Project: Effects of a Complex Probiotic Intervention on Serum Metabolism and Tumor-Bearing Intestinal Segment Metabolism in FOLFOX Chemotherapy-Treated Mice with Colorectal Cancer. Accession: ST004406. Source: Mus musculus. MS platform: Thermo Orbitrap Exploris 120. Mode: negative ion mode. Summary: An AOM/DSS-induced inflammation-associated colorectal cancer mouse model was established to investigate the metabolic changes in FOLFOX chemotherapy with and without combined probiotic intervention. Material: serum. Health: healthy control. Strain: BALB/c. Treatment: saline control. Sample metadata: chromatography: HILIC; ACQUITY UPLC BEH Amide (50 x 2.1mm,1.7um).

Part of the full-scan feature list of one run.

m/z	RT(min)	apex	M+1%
298.922	4.22	4.3e4	-
187.024	4.22	3.5e4	-
246.981	4.22	3.3e4	-
260.088	4.22	2.0e4	-
303.083	4.24	3.2e5	-
212.980	4.24	2.7e5	-
285.072	4.24	2.1e5	-
171.006	4.24	9.5e4	-
181.009	4.24	3.0e4	-
360.989	4.24	2.0e4	-
189.012	4.26	2.1e4	-
189.040	4.28	5.2e4	-
230.039	4.29	3.3e4	-
300.048	4.29	2.2e4	-
162.030	4.30	7.2e4	-
595.770	4.30	4.0e4	69
229.010	4.30	3.8e4	-
192.972	4.30	2.2e4	-
175.024	4.32	1.0e6	7
157.014	4.32	1.1e5	-
274.975	4.32	3.3e4	-
328.983	4.32	2.3e4	-
345.015	4.33	2.5e4	-
103.040	4.36	9.1e4	-
426.960	4.37	2.0e4	-
616.192	4.39	4.9e4	68
794.823	4.40	1.0e5	62
217.991	4.44	2.0e4	-
158.993	4.45	1.5e5	-
710.814	4.45	6.5e4	78
660.291	4.45	6.1e4	69
281.240	4.48	2.9e4	-
174.988	4.50	1.4e5	-
781.317	4.52	3.0e5	95
239.039	4.52	1.0e5	-
203.103	4.52	3.6e4	-
463.011	4.52	2.3e4	-
344.957	4.54	2.7e4	-
88.988	4.55	7.2e5	-
803.830	4.55	8.7e4	-
387.025	4.55	2.7e4	-
818.851	4.56	1.5e6	82
829.842	4.56	1.4e5	84
545.565	4.56	9.6e4	85
143.991	4.56	7.6e4	-
840.834	4.56	7.4e4	56
90.984	4.56	5.8e4	-
837.828	4.56	5.7e4	75
91.040	4.56	4.6e4	-
299.005	4.56	3.8e4	-
848.820	4.56	3.5e4	89
305.022	4.56	3.2e4	-
381.008	4.56	2.9e4	-
779.319	4.56	2.7e4	-
859.811	4.56	2.7e4	83
219.977	4.56	2.3e4	-
133.014	4.57	1.2e6	-
141.016	4.57	9.2e5	-
101.024	4.57	6.0e5	6
768.328	4.57	2.9e5	87
117.019	4.57	1.3e5	-
787.316	4.57	4.3e4	77
178.983	4.57	3.6e4	-
253.019	4.57	2.5e4	-
147.029	4.59	9.7e4	-
796.323	4.59	8.1e4	73
967.910	4.59	8.0e4	-
673.704	4.59	3.6e4	54
163.024	4.59	3.1e4	-
223.019	4.59	2.7e4	-
176.044	4.59	2.2e4	-
177.040	4.59	2.0e4	-
896.902	4.60	9.6e4	104
900.380	4.60	4.2e4	-
332.991	4.60	3.1e4	-
846.378	4.60	2.7e4	-
1089.403	4.60	2.5e4	-
804.320	4.61	2.7e5	81
1088.650	4.61	1.0e5	-
967.356	4.61	4.5e4	194
870.719	4.61	4.5e4	-
236.987	4.61	4.1e4	-
1088.275	4.61	3.4e4	-
967.243	4.61	2.4e4	-
274.989	4.61	2.4e4	-
259.022	4.61	2.1e4	-
88.988	4.63	8.8e5	-
1088.899	4.63	7.8e4	-
967.466	4.63	7.0e4	125
1088.525	4.63	7.0e4	82
161.009	4.63	4.6e4	-
373.042	4.63	3.4e4	-
1090.906	4.63	2.8e4	-
99.008	4.63	2.4e4	-
870.619	4.64	4.0e4	86
305.000	4.64	3.2e4	-
195.050	4.65	9.8e4	-
870.920	4.65	5.3e4	-
870.819	4.65	4.0e4	-
302.146	4.65	3.1e4	-
242.079	4.65	2.6e4	-
170.991	4.65	2.1e4	-
1088.775	4.67	9.4e4	-
969.582	4.67	2.7e4	-
274.140	4.68	6.7e4	-
870.518	4.68	2.5e4	138
1089.151	4.69	4.7e4	-
968.021	4.69	4.4e4	-
824.250	4.69	4.2e4	136
239.016	4.69	2.9e4	-
967.576	4.71	8.5e4	-
425.080	4.71	6.9e4	20
1089.276	4.71	4.4e4	-
305.134	4.71	2.5e4	-
141.016	4.72	8.6e5	-
236.064	4.72	3.0e4	-
1091.031	4.72	2.4e4	-
133.014	4.73	1.0e6	-
101.024	4.73	4.6e5	-
340.930	4.73	7.9e4	-
205.035	4.73	5.4e4	-
88.988	4.75	8.4e5	-
154.062	4.75	2.9e5	8
611.143	4.75	5.2e4	27
270.002	4.75	3.3e4	-
118.998	4.75	3.0e4	-
75.009	4.75	2.6e4	-
360.932	4.75	2.4e4	-
234.975	4.75	2.2e4	-
372.970	4.76	8.0e4	16
191.010	4.76	3.4e4	-
82.954	4.77	5.9e4	-
87.008	4.77	4.9e4	-
1088.401	4.77	4.4e4	-
969.694	4.77	2.5e4	-
116.928	4.78	1.3e5	-
125.024	4.78	3.3e4	-
371.973	4.78	2.2e4	-
368.058	4.80	2.5e4	-
385.006	4.80	2.4e4	-
282.957	4.80	2.0e4	-
294.992	4.81	2.4e5	8
111.008	4.81	2.1e5	6
293.996	4.81	6.2e4	-
213.085	4.81	6.0e4	-
216.059	4.81	3.9e4	-
283.256	4.81	3.6e4	-
178.972	4.81	3.1e4	-
968.244	4.81	2.8e4	-
181.014	4.82	3.0e4	-
96.969	4.83	1.4e5	-
191.031	4.85	4.8e4	-
191.028	4.85	4.1e4	-
131.082	4.86	1.8e5	-
305.047	4.86	2.8e4	-
969.804	4.86	2.6e4	-
870.518	4.86	2.1e4	-
173.104	4.87	4.5e5	-
255.107	4.87	1.1e5	-
258.081	4.87	4.9e4	-
337.109	4.87	2.3e4	-
189.124	4.87	2.1e4	-
1091.030	4.88	2.3e4	-
293.062	4.91	2.9e4	-
148.970	4.91	2.1e4	-
330.031	4.92	8.5e4	15
425.122	4.92	8.4e4	20
328.026	4.92	2.3e4	-
217.057	4.92	2.2e4	-
271.081	4.92	2.0e4	-
309.102	4.92	2.0e4	-
313.185	4.93	4.9e4	-
242.051	4.93	4.1e4	-
265.056	4.93	3.2e4	-
174.107	4.93	3.0e4	-
1090.781	4.93	2.5e4	-
167.931	4.93	2.0e4	-
145.098	4.95	7.3e5	7
307.150	4.95	1.6e5	15
319.062	4.95	1.3e5	16
278.999	4.95	6.3e4	20
279.996	4.95	4.1e4	-
341.191	4.95	3.5e4	-
385.933	4.96	3.1e4	-
398.123	4.97	1.1e5	21
356.170	4.97	6.3e4	-
320.047	4.98	5.6e4	-
356.977	4.98	4.1e4	-
249.986	4.98	3.2e4	-
369.096	4.98	2.5e4	-
496.159	4.98	2.2e4	-
327.085	4.98	2.1e4	-
141.016	5.00	6.2e5	-
230.075	5.00	1.1e5	-
227.004	5.00	9.1e4	-
348.041	5.00	7.1e4	17
469.160	5.00	3.2e4	-
78.959	5.00	2.1e4	-
433.954	5.01	4.7e4	-
357.973	5.01	2.7e4	-
